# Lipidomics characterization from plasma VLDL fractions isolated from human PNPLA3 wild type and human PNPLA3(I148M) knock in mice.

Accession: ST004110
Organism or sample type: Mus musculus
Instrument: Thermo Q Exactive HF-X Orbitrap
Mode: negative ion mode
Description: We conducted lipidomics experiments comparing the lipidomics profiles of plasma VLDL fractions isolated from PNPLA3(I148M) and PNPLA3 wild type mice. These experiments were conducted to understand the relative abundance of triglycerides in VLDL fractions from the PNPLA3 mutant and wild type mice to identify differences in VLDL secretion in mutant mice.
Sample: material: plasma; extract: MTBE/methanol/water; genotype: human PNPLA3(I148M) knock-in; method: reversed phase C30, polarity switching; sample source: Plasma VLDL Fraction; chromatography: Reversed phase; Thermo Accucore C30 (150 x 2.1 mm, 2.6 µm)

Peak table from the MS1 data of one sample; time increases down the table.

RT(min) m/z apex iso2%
14.53 610.8422 7.0e4 -
14.54 858.6104 2.9e5 -
14.54 658.8200 9.1e4 -
14.56 224.8541 1.2e5 -
14.56 285.9091 8.1e4 -
14.56 640.6266 7.0e4 -
14.57 967.5705 2.2e5 -
14.57 742.5406 1.3e5 -
14.57 357.1526 1.2e5 -
14.57 375.1522 9.3e4 -
14.57 640.8104 7.6e4 -
14.59 770.9617 2.1e5 -
14.59 1034.5549 1.6e5 -
14.59 771.5764 1.5e5 -
14.59 504.8771 1.1e5 -
14.59 981.5921 1.0e5 -
14.59 276.1038 8.3e4 -
14.59 838.5969 8.0e4 -
14.60 514.9217 1.9e5 -
14.60 726.6465 1.7e5 -
14.60 831.0392 1.5e5 -
14.60 1075.8857 1.4e5 -
14.60 470.9131 1.2e5 -
14.60 914.5562 7.5e4 -
14.62 820.5640 2.6e5 46
14.62 207.8988 2.4e5 -
14.62 466.9449 2.2e5 -
14.62 492.8561 1.8e5 -
14.62 290.1192 1.8e5 -
14.62 472.9109 1.2e5 -
14.62 548.8831 1.1e5 -
14.62 584.8412 1.1e5 -
14.62 329.1583 1.1e5 -
14.62 564.8957 1.0e5 -
14.62 888.5512 1.0e5 -
14.62 532.9317 1.0e5 -
14.62 521.9162 9.4e4 -
14.62 422.9365 9.0e4 -
14.62 219.0983 8.8e4 -
14.62 570.8253 8.2e4 -
14.62 246.1210 7.6e4 -
14.63 913.6053 3.0e5 -
14.63 536.8642 2.8e5 -
14.63 427.9714 1.6e5 -
14.63 224.8497 1.4e5 -
14.63 847.5828 1.4e5 -
14.63 230.0975 1.2e5 -
14.63 517.9223 1.2e5 -
14.63 372.1267 1.1e5 -
14.63 341.1083 9.2e4 -
14.63 474.9330 8.6e4 -
14.65 770.5706 3.0e5 -
14.65 960.5514 2.6e5 -
14.65 207.9050 1.7e5 -
14.65 301.1153 1.5e5 -
14.65 248.9370 1.3e5 -
14.65 944.5745 1.2e5 -
14.65 832.5524 9.7e4 -
14.65 243.1027 8.5e4 -
14.65 371.1687 8.0e4 -
14.65 710.6510 8.0e4 -
14.66 439.4161 1.9e5 -
14.66 527.4671 1.5e5 -
14.66 583.5305 1.0e5 -
14.66 424.9341 7.3e4 -
14.66 968.5730 7.3e4 -
14.67 480.9607 1.4e5 -
14.67 772.9594 1.3e5 -
14.67 863.5667 1.2e5 -
14.67 1028.5374 1.0e5 -
14.67 294.1793 9.9e4 -
14.69 835.5316 1.4e5 -
14.69 610.8431 8.9e4 -
14.70 457.1671 1.4e5 -
14.70 344.0909 1.1e5 -
14.70 1035.5609 9.1e4 -
14.70 553.8810 8.9e4 -
14.72 834.5283 1.4e5 -
14.72 331.1129 8.9e4 -
14.72 383.1190 8.7e4 -
14.72 616.8704 8.1e4 -
14.72 237.0756 7.3e4 -
14.73 853.6459 1.1e5 -
14.73 1102.5433 7.8e4 -
14.75 239.9028 7.4e4 -
14.76 399.1502 8.2e4 -
14.76 311.1689 7.6e4 -
14.79 304.9143 8.9e4 -
14.81 248.9406 3.3e5 -
14.81 560.8765 1.5e5 -
14.82 249.0095 1.3e5 -
14.82 235.9192 7.1e4 -
14.84 862.5981 2.3e5 -
14.85 624.8591 1.1e5 -
14.85 327.0927 8.2e4 -
14.85 511.4739 8.0e4 -
14.87 893.6122 1.2e5 -
14.87 314.1089 7.9e4 -
14.87 232.9319 7.2e4 -
14.88 826.5628 8.0e4 -
14.88 372.1266 7.7e4 -
14.90 815.6307 9.4e4 -
14.91 249.0024 2.8e5 -
14.91 1095.8555 8.1e4 -
14.92 892.6090 2.0e5 -
14.92 810.5286 9.2e4 -
14.92 514.8942 8.6e4 -
14.92 250.9641 8.2e4 -
14.92 312.9114 7.3e4 -
14.94 212.9106 2.0e5 -
14.94 249.0097 1.7e5 -
14.94 840.6143 1.6e5 -
14.94 750.5458 1.1e5 -
14.94 576.8828 8.4e4 -
14.94 247.7952 7.9e4 -
14.96 868.6086 1.1e5 -
14.96 792.5779 8.7e4 -
14.97 913.5845 1.3e5 -
14.97 469.4268 7.9e4 -
14.97 384.9483 7.5e4 -
14.99 249.0022 2.9e5 -
15.00 762.5666 1.1e5 -
15.00 788.5828 1.0e5 -
15.00 238.0077 7.8e4 -
15.00 325.1845 7.8e4 -
15.01 800.5619 2.0e5 -
15.01 882.6207 1.7e5 -
15.03 819.5973 2.6e5 -
15.03 248.8266 1.1e5 -
15.03 262.9895 9.0e4 -
15.04 642.8077 8.1e4 -
15.04 495.4786 7.5e4 -
15.06 356.9012 3.2e5 -
15.06 248.9448 3.0e5 -
15.06 560.8766 2.0e5 -
15.06 248.9357 1.3e5 -
15.06 358.8993 1.2e5 -
15.06 312.9113 1.2e5 -
15.06 232.9319 9.7e4 -
15.06 285.9093 7.6e4 -
15.06 634.8815 7.2e4 -
15.07 337.9064 1.2e5 -
15.07 866.6270 1.1e5 -
15.07 202.9177 7.0e4 -
15.09 924.5964 2.9e5 -
15.09 278.1110 7.3e4 -
15.10 842.5340 1.9e5 -
15.10 304.9144 9.6e4 -
15.10 458.8950 9.4e4 -
15.10 313.0466 7.3e4 -
15.10 586.8383 7.1e4 -
15.10 212.9648 7.0e4 -
15.12 864.6145 3.0e5 -
15.13 385.1347 8.4e4 -
15.13 841.6479 7.5e4 -
15.17 224.8511 1.4e5 -
15.17 992.5827 8.4e4 -
15.19 701.5859 7.8e4 -
15.20 249.0511 2.4e5 -
15.22 838.5986 1.4e5 -
15.22 292.0905 7.5e4 -
15.25 845.6119 1.3e5 -
15.25 840.9481 6.9e4 -
15.26 764.5826 3.0e5 -
15.26 248.7300 9.7e4 -
15.28 249.0022 2.8e5 -
15.29 248.9493 2.4e5 -
15.29 834.6048 8.0e4 -
15.31 219.0984 7.9e4 -
15.31 362.9415 7.3e4 -
15.32 792.6058 1.0e5 -
15.32 202.9179 8.6e4 -
15.32 314.1092 7.0e4 -
15.34 235.9192 8.1e4 -
15.35 768.5568 2.0e5 -
15.35 280.0899 1.0e5 -
15.35 315.0822 7.9e4 -
15.35 616.8705 7.3e4 -
15.37 700.5305 1.6e5 -
15.37 350.8675 1.3e5 -
15.37 258.9163 1.3e5 -
15.37 658.8199 8.7e4 -
15.38 358.8993 1.5e5 -
15.38 248.8303 1.1e5 -
15.40 278.1110 8.0e4 -
15.41 231.0484 7.3e4 -
15.43 844.5493 1.4e5 -
15.44 301.1151 8.3e4 -
15.49 590.8981 7.9e4 -
15.52 560.8762 3.2e5 -
15.52 356.9012 3.0e5 -
15.52 562.8746 1.2e5 -
15.52 640.8104 8.9e4 -
15.52 573.8915 7.8e4 -
15.52 315.0823 7.5e4 -
15.53 882.6247 2.8e5 -
15.53 818.5336 1.2e5 -
15.53 238.0078 1.2e5 -
15.53 249.1161 1.1e5 -
15.55 841.6168 2.0e5 -
15.55 312.9113 1.3e5 -
15.55 358.0865 7.6e4 -
15.55 912.5967 7.4e4 -
15.56 248.9449 3.1e5 -
15.59 701.5853 7.2e4 -
15.61 212.9105 1.8e5 -
15.61 372.9018 8.0e4 -
15.61 278.1109 7.4e4 -
15.61 702.5461 7.2e4 -
15.62 403.0933 9.0e4 -
15.64 248.8277 1.1e5 -
15.64 840.9463 9.6e4 -
15.67 779.5808 7.6e4 -
15.68 897.6336 1.0e5 -
15.68 237.0757 8.4e4 -
15.68 439.8891 7.0e4 -
15.70 239.9028 9.7e4 -
15.70 352.8544 8.9e4 -
15.70 235.9193 8.3e4 -
15.71 701.5852 8.0e4 -
15.73 371.9013 7.9e4 -
15.73 231.0483 6.9e4 -
15.75 906.6253 1.7e5 -
15.75 314.1091 7.7e4 -
15.75 331.1128 7.1e4 -
15.75 602.8539 6.9e4 -
15.77 874.5811 1.1e5 -
15.77 372.1271 9.5e4 -
15.77 690.9559 8.2e4 -
15.79 652.8291 1.0e5 -
15.80 232.9319 9.4e4 -
15.80 312.9114 9.4e4 -
15.80 610.8429 8.6e4 -
15.82 443.1514 1.8e5 -
15.82 820.5493 9.0e4 -
15.83 816.6144 3.1e5 -
15.83 427.9715 9.8e4 -
15.83 399.1502 7.7e4 -
15.85 685.5901 1.5e5 -
15.85 218.0780 9.3e4 -
15.85 640.8105 8.9e4 -
15.85 543.0280 8.6e4 -
15.85 540.9238 8.6e4 -
15.85 216.1177 8.4e4 -
15.85 301.0766 7.2e4 -
15.86 552.8773 2.0e5 -
15.86 527.4672 1.1e5 -
15.86 457.1672 9.6e4 -
15.86 247.7948 7.0e4 -
15.88 778.5772 2.8e5 -
15.88 396.8915 1.2e5 -
15.88 209.1541 8.3e4 -
15.88 556.8715 8.3e4 -
15.88 425.4004 6.9e4 -
15.89 343.1242 2.4e5 -
15.89 367.1353 2.3e5 -
15.89 795.6386 1.4e5 -
15.89 484.9549 1.2e5 -
15.89 344.0910 1.1e5 -
15.89 301.1152 9.9e4 -
15.89 500.9068 9.9e4 -
15.89 555.4985 9.8e4 -
15.89 793.6307 9.6e4 -
15.89 772.9581 8.2e4 -
15.89 1036.5718 7.9e4 -
15.89 915.6213 7.5e4 -
15.89 658.8203 7.2e4 -
15.89 871.6227 7.1e4 -
15.91 923.6489 2.5e5 -
15.91 249.0098 1.7e5 -
15.91 968.5837 1.3e5 -
15.91 472.9362 1.1e5 -
15.91 385.1346 8.0e4 -
15.92 770.9618 1.2e5 -
15.92 852.9654 8.0e4 -
15.92 621.8676 7.7e4 -
15.92 576.8826 7.6e4 -
15.92 208.1526 7.2e4 -
15.94 231.1102 8.5e4 -
15.94 456.8981 7.1e4 -
15.95 470.9393 1.8e5 -
15.95 586.8381 9.5e4 -
15.95 357.1527 8.9e4 -
15.95 355.1239 8.3e4 -
15.95 262.9895 8.2e4 -
15.95 486.9519 7.0e4 -
15.97 466.9447 9.3e4 -
15.97 458.8948 8.2e4 -
15.97 239.9028 7.4e4 -
15.98 233.9308 3.1e5 -
15.98 299.9192 1.9e5 -
15.98 236.9296 1.8e5 -
15.98 826.6429 1.5e5 -
15.98 207.9308 1.4e5 -
15.98 232.9319 1.2e5 -
15.98 317.9656 9.0e4 -
16.00 224.8467 1.3e5 -
16.00 802.5623 8.0e4 -
16.01 372.1270 8.4e4 -
16.01 218.0781 7.4e4 -
16.01 454.4355 7.2e4 -
16.03 731.6229 8.7e4 -
16.04 304.9143 1.1e5 -
16.04 642.8075 8.6e4 -
16.04 554.9392 7.9e4 -
16.06 248.8267 9.3e4 -
16.06 247.7953 8.1e4 -
16.06 602.8547 7.6e4 -
16.07 346.9974 8.3e4 -
16.07 455.4114 7.1e4 -
16.09 860.6314 1.1e5 -
16.09 249.1198 9.0e4 -
16.09 250.1596 7.7e4 -
16.09 219.0984 7.3e4 -
16.09 840.9470 7.0e4 -
16.12 882.6253 3.4e5 32
16.12 800.6273 2.0e5 -
16.12 744.5565 1.5e5 -
16.12 203.0206 1.0e5 -
16.13 590.8981 9.8e4 -
16.13 616.8701 9.5e4 -
16.13 701.5850 9.3e4 -
16.15 690.9556 7.4e4 -
16.16 897.6327 1.3e5 -
16.16 514.8938 9.5e4 -
16.16 582.8831 7.0e4 -
16.18 509.4943 9.3e4 -
16.18 259.9359 7.7e4 -
16.18 203.0599 7.0e4 -
16.19 852.6578 1.4e5 -
16.19 640.8101 8.4e4 -
16.21 677.5456 1.2e5 -
16.21 832.6527 7.4e4 -
16.22 609.5583 1.0e5 -
16.23 249.1162 9.5e4 -
16.27 709.6473 8.6e4 -
16.27 219.0983 8.4e4 -
16.28 498.7852 1.9e5 -
16.30 248.9448 3.1e5 -
16.30 248.9364 1.4e5 -
16.30 331.1129 7.1e4 -
16.31 248.8272 1.1e5 -
16.31 329.1584 9.0e4 -
16.33 237.0757 9.4e4 -
16.34 428.1017 8.0e4 -
16.34 458.8947 7.1e4 -
16.36 296.9819 1.9e5 -
16.36 425.4004 8.8e4 -
16.36 245.9889 8.2e4 -
16.36 235.9192 7.8e4 -
16.36 301.1152 7.6e4 -
16.36 539.5049 7.0e4 -
16.37 249.0060 3.3e5 -
16.37 888.6789 1.4e5 -
16.37 754.5769 9.6e4 -
16.37 259.9359 8.9e4 -
16.39 610.8429 8.0e4 -
16.40 285.9092 9.1e4 -
16.40 248.9324 8.2e4 -
16.42 701.5844 9.3e4 -
16.43 244.9013 1.5e5 -
16.45 228.9053 1.0e5 -
16.45 239.9027 7.8e4 -
16.45 344.0911 7.2e4 -
16.46 890.6298 1.1e5 -
16.46 362.9415 8.4e4 -
16.46 802.5641 7.6e4 -
16.46 262.9896 7.5e4 -
16.48 828.5923 2.4e5 -
16.48 249.9639 1.9e5 -
16.48 778.5763 1.6e5 -
16.48 845.6666 1.5e5 -
16.48 230.0413 7.7e4 -
16.48 772.9574 7.3e4 -
16.49 719.5857 8.0e4 -
16.54 536.8634 9.0e4 -
16.55 560.8764 1.6e5 -
16.55 249.1197 9.4e4 -
16.57 250.1599 9.4e4 -
16.57 247.7950 8.9e4 -
16.57 353.9547 8.8e4 -
16.57 346.9975 7.4e4 -
16.57 371.9016 7.4e4 -
16.58 358.8993 1.2e5 -
16.58 292.0902 6.9e4 -
16.61 248.9493 2.6e5 -
16.61 403.0932 1.2e5 -
16.61 358.0863 8.2e4 -
16.61 288.9364 7.1e4 -
16.63 846.6236 1.7e5 -
16.63 313.0466 8.0e4 -
16.63 610.8426 7.4e4 -
16.64 872.6837 1.1e5 -
16.64 642.8071 8.5e4 -
16.66 884.6405 8.1e4 -
16.66 218.0781 7.8e4 -
16.66 555.4984 7.8e4 -
16.66 329.1585 7.7e4 -
16.67 273.1206 8.0e4 -
16.67 357.1528 7.7e4 -
